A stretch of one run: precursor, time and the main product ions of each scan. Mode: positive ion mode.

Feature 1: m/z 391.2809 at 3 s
71.0801 (7), 113.0577 (31), 149.0007 (74), 149.9014 (1), 166.9777 (17), 261.0344 (25),
279.1196 (100)

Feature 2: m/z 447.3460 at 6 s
85.1002 (13), 99.1024 (8), 141.0726 (57), 141.8732 (1), 148.9874 (5), 167.0454 (1),
287.7798 (4), 289.0957 (100), 307.1876 (29), 342.9614 (1), 386.9105 (3), 403.9530 (2),
429.1754 (7), 430.0307 (5), 431.0648 (17)

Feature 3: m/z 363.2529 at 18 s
99.0944 (36), 148.9688 (22), 232.9923 (3), 247.0413 (100), 247.8423 (1), 265.0542 (23),
276.7850 (1), 283.0880 (1), 287.0906 (2), 303.1501 (1), 305.1074 (1), 317.1491 (2),
318.1628 (2), 318.9789 (1), 321.0249 (2), 344.8833 (20), 345.9477 (11), 355.1660 (2)

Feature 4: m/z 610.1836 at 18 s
147.0660 (1), 149.0447 (17), 167.0551 (4), 221.0839 (30), 222.8128 (1), 225.0424 (3),
239.0941 (13), 266.9971 (5), 281.0504 (16), 285.0090 (27), 299.0611 (19), 317.1219 (1),
344.9765 (3), 355.0692 (100), 400.9842 (11), 415.0352 (8), 418.9937 (6), 489.0575 (2)

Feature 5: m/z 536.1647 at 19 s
147.0652 (3), 149.0445 (72), 167.0551 (15), 221.0835 (15), 223.0625 (10), 225.0422 (7),
239.0947 (6), 274.1795 (2), 281.0503 (82), 283.0247 (2), 299.0609 (100), 326.9633 (7),
341.0179 (9), 344.9758 (34), 351.1816 (2), 355.0681 (2), 359.0272 (12), 415.0353 (19)

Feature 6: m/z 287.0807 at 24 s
177.0008 (100), 181.0967 (2), 185.0863 (1), 187.0506 (1), 203.1771 (2), 205.0767 (1),
213.1509 (2), 219.0505 (1), 224.9811 (2), 226.9166 (1), 229.0113 (2), 231.1655 (3),
241.1753 (3), 242.1179 (1), 243.1444 (5), 251.0790 (3), 269.2414 (20), 270.1888 (4)

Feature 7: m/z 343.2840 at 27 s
100.9755 (6), 118.9382 (41), 183.0354 (6), 201.1053 (9), 202.9883 (12), 227.1292 (8),
231.1461 (100), 240.2438 (35), 243.1575 (28), 259.0594 (5), 269.3113 (7), 283.0328 (11),
298.0497 (10), 298.8061 (6), 299.7446 (12), 302.8075 (7), 325.1115 (55), 326.1749 (22)

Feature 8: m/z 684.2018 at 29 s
149.0445 (67), 167.0554 (12), 221.0843 (48), 225.0424 (51), 239.0941 (22), 281.0504 (19),
285.0092 (43), 299.0610 (25), 324.9881 (8), 341.0168 (67), 344.9779 (6), 355.0687 (35),
358.1439 (6), 359.0273 (100), 400.9813 (14), 418.9989 (10), 460.3261 (5), 636.2333 (5)

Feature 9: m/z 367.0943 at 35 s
117.0273 (1), 123.0531 (1), 125.0846 (1), 175.1851 (3), 184.9797 (1), 233.1469 (3),
256.0345 (1), 295.8936 (1), 304.8615 (2), 306.9629 (4), 308.9639 (100), 321.0508 (1),
323.1021 (2), 326.2292 (1), 340.0220 (47), 349.0667 (13), 350.1326 (4), 358.4020 (2)

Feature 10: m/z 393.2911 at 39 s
113.0953 (24), 114.1053 (13), 115.1072 (6), 148.9110 (51), 149.9561 (35), 151.0482 (17),
167.0342 (11), 169.0658 (8), 279.3109 (13), 280.2363 (34), 281.0794 (100), 308.0698 (7),
321.9293 (12), 332.8690 (10), 349.0072 (23), 349.7698 (11), 366.8252 (8), 375.1031 (45)

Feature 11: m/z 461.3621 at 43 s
141.1499 (54), 155.1106 (34), 289.1866 (100), 303.1003 (70), 307.1921 (57), 321.1756 (19),
364.8751 (19), 375.9641 (18), 377.0447 (24), 400.9555 (60), 401.9543 (18), 406.3236 (21),
416.8501 (39), 418.0197 (27), 419.8714 (20), 442.8091 (51), 443.4322 (79), 444.2763 (45)

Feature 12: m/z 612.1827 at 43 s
149.0447 (27), 221.0841 (34), 222.0856 (9), 223.0807 (15), 239.0942 (14), 241.0908 (10),
281.0509 (14), 285.0082 (29), 286.0098 (14), 287.0059 (24), 299.0604 (16), 301.0577 (15),
355.0693 (72), 356.0700 (35), 357.0667 (100), 401.9825 (9), 402.9820 (12), 420.9926 (10)

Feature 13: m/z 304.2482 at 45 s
113.0841 (7), 127.1019 (13), 141.1309 (7), 164.8463 (18), 185.0717 (9), 206.0561 (9),
218.1990 (11), 218.8855 (33), 228.1946 (11), 243.8437 (19), 259.0405 (14), 260.9842 (16),
263.0544 (11), 268.1561 (8), 268.9922 (17), 274.2111 (24), 286.2005 (42), 287.0511 (100)

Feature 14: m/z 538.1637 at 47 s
281.0545 (6), 282.1110 (3), 283.0266 (12), 407.1222 (1), 452.9633 (2), 453.9023 (1),
478.0476 (2), 478.8239 (2), 494.1761 (3), 494.9480 (3), 501.9653 (1), 503.3187 (3),
504.5833 (4), 505.2128 (30), 511.0805 (1), 520.1633 (13), 521.1369 (100), 522.2246 (2)

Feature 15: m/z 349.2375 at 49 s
135.9795 (6), 148.9846 (39), 191.0612 (10), 233.1760 (100), 247.0803 (81), 251.0820 (16),
265.0171 (15), 267.7668 (6), 275.1266 (6), 276.9751 (6), 287.1110 (8), 288.8645 (14),
304.9513 (8), 305.9971 (8), 313.0324 (6), 314.3294 (6), 331.0562 (53), 332.0650 (25)

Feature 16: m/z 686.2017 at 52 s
341.0833 (11), 342.0076 (7), 343.0486 (17), 355.0213 (15), 356.0696 (7), 357.1620 (16),
371.0912 (8), 429.1479 (46), 430.0780 (46), 431.0668 (100), 505.1021 (7), 623.1829 (8),
625.9306 (11), 641.9004 (12), 661.7250 (7), 667.8723 (28), 668.7392 (16), 686.1981 (8)

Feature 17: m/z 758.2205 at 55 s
281.0672 (100), 325.1209 (5), 341.0942 (14), 355.0087 (9), 415.1730 (9), 429.1177 (54),
503.2202 (97), 617.3282 (5), 650.3375 (5), 672.8876 (7), 673.7574 (7), 696.1025 (12),
698.8015 (8), 713.9558 (7), 714.9033 (8), 731.5485 (5), 740.0051 (18), 741.0483 (19)

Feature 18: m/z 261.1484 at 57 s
143.1166 (4), 147.0643 (5), 172.9484 (8), 174.0242 (6), 175.1023 (7), 186.1584 (5),
190.0010 (10), 191.0280 (12), 197.0132 (5), 200.9181 (7), 202.0338 (8), 205.0636 (7),
216.9233 (27), 220.1313 (4), 232.9788 (9), 243.1579 (100), 243.9557 (9), 244.9017 (5)

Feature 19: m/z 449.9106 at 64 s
197.9695 (6), 277.2722 (8), 304.1234 (7), 364.9869 (27), 376.1212 (6), 386.8254 (33),
388.1336 (9), 389.8757 (35), 391.4297 (17), 401.8620 (7), 405.9112 (29), 407.0529 (19),
409.3887 (8), 427.7732 (7), 432.2566 (15), 432.9380 (100), 440.3161 (7), 441.4599 (10)

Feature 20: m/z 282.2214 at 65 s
95.0850 (1), 97.1017 (2), 100.0752 (1), 108.8796 (1), 111.1160 (1), 114.0903 (1),
121.1008 (1), 181.9069 (1), 247.2415 (2), 258.0091 (1), 265.2516 (2), 278.8535 (1),
282.2209 (100)

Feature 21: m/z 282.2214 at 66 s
121.0624 (8), 161.0088 (5), 177.0311 (4), 196.1314 (5), 196.8873 (5), 202.1034 (5),
207.1386 (5), 210.0465 (8), 212.1949 (8), 223.1611 (10), 225.9656 (8), 238.1509 (9),
240.0836 (4), 241.0874 (11), 247.1719 (28), 264.1598 (49), 265.2664 (100), 265.8937 (5)

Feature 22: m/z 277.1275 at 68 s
165.1628 (7), 177.0623 (3), 181.0654 (3), 193.0890 (4), 203.1193 (100), 204.2162 (3),
205.1209 (8), 217.0711 (5), 219.0075 (4), 221.1015 (4), 231.1671 (28), 233.0065 (8),
234.1609 (4), 235.1452 (7), 235.9188 (7), 249.7705 (3), 259.1519 (68), 259.9632 (12)

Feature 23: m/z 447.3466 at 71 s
99.0749 (8), 141.0378 (68), 149.0173 (7), 287.8309 (3), 289.0532 (100), 307.1309 (32),
327.0617 (2), 361.8283 (3), 362.8591 (2), 370.2900 (2), 384.9842 (3), 386.9018 (2),
402.9544 (5), 403.8845 (3), 405.2505 (2), 429.0591 (6), 430.0157 (9), 431.1221 (11)

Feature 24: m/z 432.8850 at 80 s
99.0129 (1), 208.9504 (7), 210.9111 (10), 212.9609 (1), 318.8744 (14), 320.8591 (100),
321.8651 (2), 322.8550 (78), 347.8508 (2), 372.9840 (1), 415.0336 (5), 416.0959 (2)

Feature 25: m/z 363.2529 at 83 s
99.0615 (31), 148.9656 (16), 247.0604 (100), 247.9655 (2), 251.1693 (1), 265.0784 (29),
275.1734 (1), 278.9214 (2), 301.0665 (1), 317.2356 (1), 319.0252 (4), 320.1806 (2),
321.0524 (2), 321.9328 (2), 327.1065 (3), 344.9577 (22), 346.0136 (5), 346.8509 (2)

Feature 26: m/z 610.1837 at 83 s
149.0447 (51), 155.8562 (3), 167.0552 (9), 221.0838 (61), 225.0424 (5), 239.0942 (26),
266.9980 (13), 281.0503 (28), 285.0090 (99), 299.0610 (38), 326.9651 (5), 339.0419 (4),
344.9760 (16), 355.0692 (100), 400.9830 (26), 415.0369 (7), 418.9944 (12), 517.7087 (4)

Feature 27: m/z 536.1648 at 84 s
128.9533 (3), 147.0653 (4), 149.0446 (64), 167.0550 (12), 181.8809 (2), 221.0842 (13),
223.0632 (11), 225.0428 (3), 239.0947 (5), 281.0505 (80), 299.0611 (100), 326.9668 (5),
327.7494 (2), 341.0165 (11), 344.9760 (23), 355.0698 (3), 359.0283 (16), 415.0358 (51)

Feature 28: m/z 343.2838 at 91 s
101.1173 (8), 113.0562 (6), 118.9396 (29), 163.1455 (3), 231.1492 (100), 240.2178 (25),
243.1384 (33), 251.1044 (5), 269.1096 (4), 280.0460 (8), 281.1045 (5), 282.8955 (13),
297.1208 (5), 299.0971 (9), 303.0057 (3), 313.8842 (4), 325.0396 (31), 326.2273 (11)

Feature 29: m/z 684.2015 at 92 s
149.0445 (65), 167.0552 (15), 209.0089 (8), 221.0839 (50), 223.0670 (6), 225.0423 (48),
239.0945 (24), 281.0483 (20), 285.0091 (44), 299.0603 (23), 324.9871 (8), 341.0177 (74),
355.0700 (22), 359.0279 (100), 400.9836 (20), 418.9935 (7), 521.0096 (6), 615.0267 (6)

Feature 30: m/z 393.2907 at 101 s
113.0329 (18), 114.1231 (18), 149.0649 (45), 149.9820 (43), 151.0546 (48), 167.1312 (12),
262.1872 (11), 263.0672 (19), 279.1754 (14), 280.2242 (57), 281.2427 (100), 303.2416 (9),
333.0686 (17), 334.9808 (10), 348.9912 (28), 374.9760 (58), 376.1187 (21), 377.4039 (9)

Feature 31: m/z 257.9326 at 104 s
81.0917 (10), 103.0851 (15), 126.0125 (11), 160.0943 (19), 182.0584 (9), 185.1099 (8),
187.1370 (11), 199.1476 (10), 213.0278 (12), 214.0705 (20), 215.2086 (8), 216.0129 (10),
219.8978 (13), 223.1504 (14), 229.1197 (17), 240.1623 (57), 241.0681 (100), 241.8694 (24)

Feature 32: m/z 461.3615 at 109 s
85.0909 (23), 99.0993 (22), 155.1740 (39), 289.0576 (87), 303.2026 (39), 321.2370 (31),
358.3516 (18), 368.9200 (27), 372.8972 (15), 377.0315 (20), 398.4759 (16), 401.3117 (21),
402.3753 (28), 416.8993 (44), 417.8426 (59), 419.8684 (20), 442.9429 (100), 443.7105 (62)

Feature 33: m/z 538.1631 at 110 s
281.0195 (7), 282.0379 (3), 283.0262 (12), 301.0117 (2), 342.8043 (1), 416.9898 (2),
431.1679 (2), 453.8918 (1), 477.7229 (6), 478.8184 (4), 493.9796 (2), 494.8925 (3),
502.4908 (1), 505.0888 (31), 516.9929 (2), 519.9695 (11), 521.1024 (100), 529.9030 (1)

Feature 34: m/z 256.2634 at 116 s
107.0029 (2), 129.1319 (4), 135.1739 (2), 142.1323 (3), 153.0857 (2), 167.1461 (2),
180.0396 (4), 185.1824 (5), 196.9612 (10), 200.1703 (6), 203.2214 (7), 212.1983 (7),
212.9604 (5), 213.7547 (6), 215.0249 (15), 238.1852 (100), 239.0831 (42), 239.7878 (10)

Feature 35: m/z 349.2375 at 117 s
99.0697 (12), 148.9766 (26), 173.1003 (4), 191.0909 (9), 233.1405 (100), 237.0890 (8),
247.1629 (74), 251.1424 (13), 263.9699 (9), 265.0604 (26), 276.9995 (5), 289.0337 (12),
304.9183 (10), 305.8564 (5), 313.2298 (4), 324.0789 (4), 331.2784 (57), 332.3221 (16)

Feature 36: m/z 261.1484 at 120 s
105.0400 (4), 111.1168 (3), 122.9275 (4), 177.1725 (4), 189.2137 (5), 190.9567 (3),
201.0398 (19), 203.1152 (9), 205.2157 (18), 215.0344 (19), 217.0143 (32), 217.9463 (15),
218.8618 (9), 219.9755 (15), 225.1796 (10), 233.1951 (9), 243.1463 (100), 244.1318 (13)

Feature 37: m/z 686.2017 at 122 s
296.2435 (5), 341.0982 (6), 343.0715 (13), 355.0527 (26), 356.2444 (11), 357.0817 (7),
429.1356 (52), 430.1756 (46), 431.0884 (100), 600.9949 (8), 623.4925 (5), 626.0936 (9),
641.8408 (22), 642.8853 (8), 663.9454 (9), 667.9800 (14), 669.0220 (12), 677.5942 (5)

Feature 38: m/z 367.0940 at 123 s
102.0958 (24), 117.0905 (43), 128.9534 (100), 164.9214 (38), 202.2025 (30), 265.0058 (31),
276.7000 (30), 286.9393 (30), 291.1898 (30), 335.6777 (28)

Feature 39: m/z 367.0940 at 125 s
117.0548 (3), 175.1535 (4), 233.0282 (4), 279.2802 (2), 282.0311 (2), 304.1137 (3),
307.0155 (3), 308.9597 (100), 309.8015 (1), 321.1585 (2), 323.0720 (2), 326.1943 (3),
337.2279 (1), 339.1231 (5), 340.0224 (38), 349.0878 (17), 350.2502 (4), 358.4440 (1)

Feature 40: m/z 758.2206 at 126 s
221.0396 (4), 280.9521 (100), 340.9661 (9), 355.0535 (8), 415.0236 (13), 429.1186 (47),
445.1974 (5), 503.1183 (64), 673.7620 (4), 689.6234 (5), 695.0253 (5), 698.3640 (6),
699.0818 (5), 714.0303 (8), 739.9922 (14), 740.9912 (16), 749.2225 (14), 758.2103 (8)

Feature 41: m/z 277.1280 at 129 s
128.9422 (3), 148.9672 (3), 151.1753 (6), 157.0769 (3), 165.0084 (3), 167.1352 (6),
171.1746 (5), 193.2051 (4), 203.1352 (100), 213.2099 (4), 215.1177 (5), 216.8486 (6),
221.1386 (10), 228.2630 (3), 231.1417 (23), 233.0421 (5), 241.1983 (13), 259.1356 (69)

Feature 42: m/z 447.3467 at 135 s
85.0962 (9), 141.0294 (72), 148.9879 (4), 167.1493 (2), 289.0188 (100), 289.7367 (2),
307.0772 (41), 364.8758 (2), 384.7100 (4), 387.0229 (3), 388.1250 (1), 403.0285 (3),
404.7875 (2), 411.9287 (2), 428.9070 (7), 429.9029 (8), 431.1166 (14), 431.8215 (1)

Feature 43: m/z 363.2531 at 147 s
99.1331 (26), 149.0776 (17), 243.1044 (1), 247.1407 (100), 265.1737 (25), 265.9316 (2),
281.0805 (1), 300.8920 (2), 302.9499 (3), 303.7172 (2), 305.0310 (2), 307.2188 (2),
319.0486 (2), 327.2283 (2), 331.2534 (1), 335.1595 (2), 344.9987 (11), 345.9947 (4)

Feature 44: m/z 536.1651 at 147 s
147.0657 (6), 149.0446 (77), 164.9205 (2), 167.0550 (13), 221.0839 (13), 223.0635 (7),
225.0428 (8), 239.0944 (5), 281.0504 (88), 283.0284 (3), 299.0610 (100), 326.9648 (9),
341.0169 (9), 344.9759 (32), 359.0281 (13), 415.0360 (20), 428.2140 (2), 448.8871 (2)

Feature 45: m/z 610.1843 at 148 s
149.0445 (16), 167.0547 (3), 221.0837 (26), 225.0429 (2), 239.0943 (13), 267.0003 (3),
281.0504 (14), 285.0089 (25), 299.0608 (17), 323.9183 (1), 344.9773 (4), 355.0692 (100),
397.8356 (1), 400.9833 (11), 415.0359 (9), 418.9932 (5), 464.7342 (1), 489.0527 (2)

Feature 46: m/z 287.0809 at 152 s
116.1031 (1), 151.1114 (1), 167.0626 (1), 172.9915 (2), 177.0280 (100), 187.1017 (3),
189.1106 (1), 214.9954 (1), 224.9681 (2), 227.0598 (3), 243.1599 (3), 243.7820 (1),
245.8438 (1), 251.2265 (3), 269.1871 (13), 270.1475 (7)

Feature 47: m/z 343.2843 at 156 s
101.0455 (19), 119.0524 (17), 185.0601 (11), 223.0454 (11), 231.1559 (100), 240.2644 (63),
243.1330 (54), 258.9607 (12), 262.9923 (14), 271.0742 (19), 282.1094 (21), 283.1091 (29),
285.0384 (22), 297.0677 (12), 299.1804 (19), 307.0119 (16), 325.1373 (99), 326.1748 (31)

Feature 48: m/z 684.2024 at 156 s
133.8490 (5), 149.0445 (62), 164.9190 (6), 167.0551 (11), 221.0838 (33), 225.0424 (36),
239.0947 (17), 279.3053 (5), 281.0505 (23), 285.0095 (34), 299.0597 (20), 324.9839 (7),
341.0165 (64), 355.0691 (36), 359.0280 (100), 400.9854 (12), 429.0877 (6), 513.5818 (5)

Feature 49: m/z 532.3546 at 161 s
319.1089 (4), 375.1715 (100), 431.2339 (86), 487.2963 (31), 532.3539 (5)

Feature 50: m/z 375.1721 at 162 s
263.0467 (48), 319.1093 (100), 375.1716 (57)

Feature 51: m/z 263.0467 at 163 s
95.0547 (1), 116.0186 (1), 121.0777 (1), 165.0410 (1), 176.1245 (2), 185.1006 (2),
193.1598 (1), 199.0908 (1), 203.1241 (1), 217.1642 (2), 219.0511 (12), 245.0527 (14),
246.0760 (4), 263.0499 (100)

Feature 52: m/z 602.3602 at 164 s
386.0370 (7), 396.2490 (10), 414.3500 (54), 431.5304 (15), 487.3464 (98), 488.2942 (21),
489.1996 (8), 497.4351 (8), 530.3570 (7), 546.2535 (8), 558.4493 (8), 566.1848 (16),
567.3822 (28), 570.3412 (8), 584.3122 (100), 585.3666 (82), 587.0770 (16), 593.5979 (11)

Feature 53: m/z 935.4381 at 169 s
263.1196 (2), 319.1363 (3), 375.1487 (43), 393.1324 (2), 431.2263 (39), 449.2187 (3),
487.3096 (100), 759.2881 (1)

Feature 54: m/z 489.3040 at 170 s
171.9427 (3), 239.0010 (2), 319.1062 (7), 320.1124 (22), 321.1149 (17), 375.1675 (14),
376.1742 (68), 377.1777 (100), 431.2200 (8), 432.2344 (3), 433.2411 (13), 468.5481 (2)

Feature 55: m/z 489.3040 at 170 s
376.1369 (6), 377.1170 (11), 431.2393 (3), 432.2755 (31), 433.2344 (100)

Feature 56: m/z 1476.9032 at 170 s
342.2975 (24), 702.1525 (14), 719.2657 (22), 953.2815 (40), 1037.5931 (17), 1133.1583 (9),
1285.1862 (13), 1298.7036 (15), 1364.6886 (39), 1385.3511 (81), 1427.8529 (12), 1442.1040 (100),
1469.4564 (13), 1471.5122 (32)

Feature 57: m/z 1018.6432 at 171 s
432.7471 (26), 488.1005 (38), 503.4731 (26), 533.2042 (43), 571.1904 (27), 875.7115 (29),
884.5520 (45), 917.6459 (30), 959.7218 (40), 962.6146 (39), 963.5562 (68), 974.6613 (37),
992.5995 (58), 996.7921 (37), 999.5613 (28), 1001.0131 (100), 1002.0555 (54), 1013.9659 (83)

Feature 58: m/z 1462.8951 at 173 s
939.9830 (31), 1010.4343 (18), 1193.8531 (20), 1324.9965 (33), 1370.9286 (38), 1377.6777 (38),
1392.6465 (27), 1402.5073 (16), 1403.1882 (33), 1405.9243 (17), 1408.9973 (49), 1426.7611 (36),
1427.9172 (100), 1435.0861 (57), 1437.7363 (32), 1444.1648 (21), 1444.9988 (41), 1445.7833 (27)

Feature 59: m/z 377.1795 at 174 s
244.9964 (2), 263.0461 (6), 264.0497 (19), 265.0520 (27), 319.1087 (3), 320.1122 (36),
321.0278 (3), 321.1149 (100), 375.1522 (2), 377.1776 (89)

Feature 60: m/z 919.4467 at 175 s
259.1951 (17), 427.3839 (16), 449.2889 (15), 471.2768 (19), 489.9103 (16), 565.6647 (20),
676.6708 (11), 816.6010 (29), 831.6288 (16), 833.5955 (12), 845.8575 (18), 869.9808 (36),
875.4346 (37), 882.3596 (25), 900.4993 (20), 901.6655 (100), 902.3312 (15), 910.5118 (17)

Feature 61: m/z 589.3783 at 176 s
249.1633 (54), 290.0967 (22), 305.2555 (21), 316.9588 (24), 427.2355 (21), 432.9814 (23),
477.3721 (41), 509.3105 (22), 515.3878 (36), 523.9656 (31), 533.2490 (32), 548.2182 (100),
560.5413 (26), 562.2323 (42), 571.3848 (85), 572.1610 (27), 575.2139 (26), 580.0774 (25)

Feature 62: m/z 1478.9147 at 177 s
1092.8986 (19), 1219.8209 (13), 1369.6858 (18), 1406.6886 (26), 1409.8446 (26), 1410.8433 (35),
1413.7421 (16), 1423.7269 (34), 1429.4158 (33), 1430.3621 (15), 1434.6592 (33), 1443.2552 (32),
1446.4255 (43), 1459.3840 (100), 1461.3250 (40), 1463.9167 (38), 1466.1733 (26), 1473.5831 (20)

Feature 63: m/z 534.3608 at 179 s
98.8913 (1), 115.0521 (1), 151.1677 (1), 195.9100 (1), 290.7278 (1), 319.0977 (1),
320.1138 (2), 321.1189 (2), 375.1753 (10), 376.1751 (66), 377.1778 (82), 404.1105 (1),
431.2353 (4), 432.2372 (38), 433.2408 (100), 488.2997 (6), 489.3028 (37), 534.3620 (8)

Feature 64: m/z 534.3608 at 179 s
432.2682 (8), 433.2665 (15), 487.4225 (1), 488.3493 (17), 489.3058 (100)

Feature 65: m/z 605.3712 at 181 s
135.1331 (17), 247.2239 (14), 265.2229 (76), 267.3063 (13), 271.3034 (10), 321.2869 (22),
339.3571 (11), 341.1399 (11), 363.4223 (14), 487.4327 (32), 488.3638 (100), 494.4282 (11),
531.6320 (16), 547.3452 (11), 569.6207 (11), 587.3384 (65), 588.5285 (47), 598.9155 (10)

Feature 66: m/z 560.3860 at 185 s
343.9745 (10), 372.1171 (5), 399.3115 (6), 425.2960 (5), 462.0037 (5), 487.2088 (70),
497.3983 (19), 503.8447 (6), 515.3113 (9), 516.4474 (7), 518.2455 (7), 525.1538 (42),
530.4453 (16), 542.3615 (77), 543.3178 (100), 544.6003 (5), 551.4220 (17), 552.0220 (11)

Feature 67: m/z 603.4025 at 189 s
135.0266 (3), 319.3175 (1), 399.4312 (1), 454.5555 (2), 458.4668 (2), 487.3618 (3),
489.3407 (1), 493.3024 (18), 537.1749 (2), 541.3858 (1), 544.6959 (2), 546.2908 (100),
559.5305 (2), 568.7546 (2), 569.4284 (9), 586.3792 (12), 587.3725 (42), 595.0942 (2)

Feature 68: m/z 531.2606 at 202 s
119.9074 (2), 128.9532 (18), 137.1228 (1), 187.1631 (1), 221.7447 (1), 234.2581 (2),
269.1877 (2), 314.0432 (1), 330.3295 (2), 446.8514 (3), 531.2592 (100)

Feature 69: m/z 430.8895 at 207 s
208.9133 (10), 210.9144 (5), 318.9036 (49), 320.8860 (100), 342.9787 (1), 375.2038 (2),
413.1174 (2)

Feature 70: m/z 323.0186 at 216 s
175.1835 (5), 193.1335 (6), 210.9651 (91), 212.9215 (16), 217.1743 (6), 222.0451 (5),
227.1478 (6), 239.1068 (10), 245.0677 (9), 263.0257 (5), 278.1797 (8), 279.0901 (7),
280.3079 (21), 287.1498 (9), 291.1223 (22), 295.1123 (17), 305.1386 (100), 306.1542 (14)

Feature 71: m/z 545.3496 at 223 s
285.0289 (14), 338.0184 (13), 356.9748 (13), 369.1624 (12), 430.2914 (12), 460.0468 (38),
461.0828 (13), 462.9514 (11), 473.1567 (11), 485.7030 (12), 487.1246 (36), 501.2861 (36),
513.2700 (18), 527.2719 (100), 528.2985 (71), 529.3308 (26), 535.7484 (14), 536.8762 (10)

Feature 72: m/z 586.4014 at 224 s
411.3994 (30), 421.0379 (41), 487.2648 (100), 501.0725 (67), 502.0878 (45), 503.0729 (24),
524.2086 (30), 526.1312 (25), 527.1794 (29), 528.3577 (23), 542.1035 (40), 551.3022 (29),
554.0729 (26), 567.7219 (74), 568.4557 (58), 569.2593 (86), 577.4481 (55), 578.7712 (34)

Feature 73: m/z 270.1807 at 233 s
124.0255 (2), 170.0061 (2), 188.1605 (2), 200.0483 (100), 206.8929 (3), 209.9318 (1),
213.9247 (1), 228.1372 (1), 234.2032 (1), 235.1268 (1), 242.2014 (7), 252.1465 (25),
253.1214 (12)

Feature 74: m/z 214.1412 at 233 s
102.0010 (2), 107.9570 (1), 123.9522 (1), 134.1102 (1), 141.0004 (20), 154.1221 (2),
156.1451 (1), 157.1165 (1), 158.0267 (9), 196.1306 (2), 214.1410 (100)

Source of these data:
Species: Homo sapiens
Instrument: LTQ Orbitrap Velos
Study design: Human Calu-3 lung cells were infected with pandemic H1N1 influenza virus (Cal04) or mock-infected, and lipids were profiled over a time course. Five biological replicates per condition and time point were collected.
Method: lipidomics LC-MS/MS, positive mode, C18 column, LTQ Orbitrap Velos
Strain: Calu-3
Treatment: pandemic H1N1 influenza virus (Cal04)
Extract: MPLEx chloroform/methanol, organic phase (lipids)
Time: 36 h
Material: cultured lung cells, lipid extract
Data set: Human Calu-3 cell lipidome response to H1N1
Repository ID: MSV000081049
